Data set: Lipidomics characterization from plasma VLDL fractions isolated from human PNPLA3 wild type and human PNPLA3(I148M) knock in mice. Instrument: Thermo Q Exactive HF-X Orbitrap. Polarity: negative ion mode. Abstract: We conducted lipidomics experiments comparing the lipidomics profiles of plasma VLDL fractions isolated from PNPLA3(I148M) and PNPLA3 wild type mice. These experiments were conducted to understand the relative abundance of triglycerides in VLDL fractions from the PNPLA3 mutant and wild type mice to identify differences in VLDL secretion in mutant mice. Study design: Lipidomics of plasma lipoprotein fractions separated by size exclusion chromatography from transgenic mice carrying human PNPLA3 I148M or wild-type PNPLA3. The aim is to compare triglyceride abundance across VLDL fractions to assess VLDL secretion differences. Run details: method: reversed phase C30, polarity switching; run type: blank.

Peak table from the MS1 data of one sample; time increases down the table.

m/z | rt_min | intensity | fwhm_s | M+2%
644.962 | 18.28 | 9.1e4 | 4 | -
506.872 | 18.28 | 8.3e4 | 7 | -
369.103 | 18.29 | 1.5e5 | 58 | -
301.115 | 18.29 | 1.2e5 | 57 | -
641.599 | 18.29 | 1.0e5 | 16 | -
281.986 | 18.29 | 9.6e4 | 10 | -
514.922 | 18.29 | 8.0e4 | 6 | -
245.989 | 18.31 | 1.5e5 | 90 | -
345.983 | 18.31 | 1.0e5 | 11 | -
539.486 | 18.31 | 1.0e5 | 38 | -
484.955 | 18.32 | 1.2e5 | 53 | -
232.932 | 18.34 | 1.1e5 | 25 | -
526.474 | 18.35 | 2.4e5 | 104 | -
641.461 | 18.35 | 1.3e5 | 13 | -
737.582 | 18.35 | 1.3e5 | 42 | -
498.443 | 18.35 | 1.2e5 | 85 | -
1966.934 | 18.35 | 9.9e4 | 7 | -
371.902 | 18.35 | 8.7e4 | 13 | -
353.955 | 18.37 | 1.7e5 | 143 | -
582.536 | 18.38 | 1.9e5 | 57 | -
249.117 | 18.38 | 1.2e5 | 38 | -
535.511 | 18.38 | 9.5e4 | 5 | -
511.437 | 18.38 | 9.3e4 | 7 | -
472.936 | 18.38 | 9.3e4 | 12 | -
264.934 | 18.38 | 9.3e4 | 7 | -
399.960 | 18.38 | 8.1e4 | 17 | -
250.160 | 18.40 | 1.2e5 | 20 | -
243.061 | 18.41 | 1.1e5 | 3 | -
758.943 | 18.41 | 1.1e5 | 10 | -
349.875 | 18.41 | 9.9e4 | 8 | -
610.589 | 18.41 | 8.9e4 | 10 | -
458.895 | 18.41 | 8.6e4 | 29 | -
386.130 | 18.44 | 8.1e4 | 8 | -
342.053 | 18.45 | 1.2e5 | 22 | -
304.914 | 18.45 | 8.0e4 | 5 | -
1001.844 | 18.47 | 2.2e5 | 6 | 55
1029.870 | 18.47 | 1.9e5 | 15 | -
656.823 | 18.47 | 1.2e5 | 44 | -
669.492 | 18.47 | 1.0e5 | 28 | -
756.946 | 18.48 | 1.4e5 | 33 | -
228.905 | 18.48 | 9.3e4 | 41 | -
207.931 | 18.48 | 8.6e4 | 8 | -
609.564 | 18.50 | 1.9e5 | 43 | -
590.899 | 18.50 | 9.9e4 | 17 | -
239.903 | 18.50 | 7.8e4 | 5 | -
543.028 | 18.51 | 8.0e4 | 7 | -
644.961 | 18.53 | 1.3e5 | 7 | -
763.605 | 18.53 | 1.3e5 | 12 | -
428.102 | 18.53 | 1.1e5 | 4 | -
315.082 | 18.53 | 9.8e4 | 34 | -
414.125 | 18.54 | 1.2e5 | 37 | -
1014.882 | 18.54 | 1.1e5 | 9 | -
294.954 | 18.56 | 1.5e5 | 68 | -
282.943 | 18.56 | 1.3e5 | 14 | -
266.910 | 18.56 | 1.1e5 | 37 | -
539.486 | 18.56 | 1.1e5 | 38 | -
550.945 | 18.56 | 1.1e5 | 38 | -
654.613 | 18.56 | 9.8e4 | 5 | -
594.964 | 18.56 | 9.2e4 | 24 | -
471.944 | 18.56 | 8.5e4 | 7 | -
540.489 | 18.56 | 8.4e4 | 8 | -
1290.152 | 18.57 | 1.3e5 | 11 | -
511.495 | 18.57 | 7.4e4 | 4 | -
221.999 | 18.59 | 1.1e5 | 30 | -
244.107 | 18.59 | 7.5e4 | 10 | -
202.918 | 18.60 | 1.3e5 | 113 | -
243.060 | 18.60 | 1.2e5 | 15 | -
737.582 | 18.60 | 1.1e5 | 32 | -
498.462 | 18.60 | 9.0e4 | 7 | -
203.021 | 18.60 | 8.8e4 | 15 | -
400.109 | 18.60 | 8.5e4 | 5 | -
241.095 | 18.60 | 7.9e4 | 16 | -
385.939 | 18.61 | 9.6e4 | 15 | -
720.591 | 18.61 | 7.6e4 | 8 | -
586.838 | 18.61 | 7.2e4 | 5 | -
642.807 | 18.61 | 7.2e4 | 6 | -
295.036 | 18.63 | 1.1e5 | 28 | -
511.437 | 18.63 | 9.8e4 | 17 | -
515.456 | 18.63 | 8.5e4 | 3 | -
287.069 | 18.64 | 1.2e5 | 31 | -
1966.932 | 18.64 | 1.1e5 | 10 | -
549.526 | 18.64 | 8.5e4 | 11 | -
521.495 | 18.66 | 1.6e5 | 40 | -
553.482 | 18.66 | 1.2e5 | 11 | -
250.981 | 18.66 | 1.2e5 | 40 | -
218.078 | 18.66 | 1.2e5 | 25 | -
250.964 | 18.66 | 9.8e4 | 24 | -
427.157 | 18.66 | 9.5e4 | 19 | -
581.513 | 18.66 | 9.2e4 | 10 | -
399.960 | 18.66 | 8.4e4 | 18 | -
522.911 | 18.66 | 7.6e4 | 13 | -
357.117 | 18.67 | 1.3e5 | 5 | -
248.831 | 18.67 | 1.2e5 | 5 | -
682.643 | 18.67 | 9.0e4 | 10 | -
744.598 | 18.67 | 7.7e4 | 16 | -
372.127 | 18.67 | 7.5e4 | 5 | -
482.958 | 18.69 | 1.3e5 | 40 | -
301.525 | 18.69 | 9.8e4 | 17 | -
227.028 | 18.69 | 7.2e4 | 24 | -
618.868 | 18.70 | 2.3e5 | 8 | -
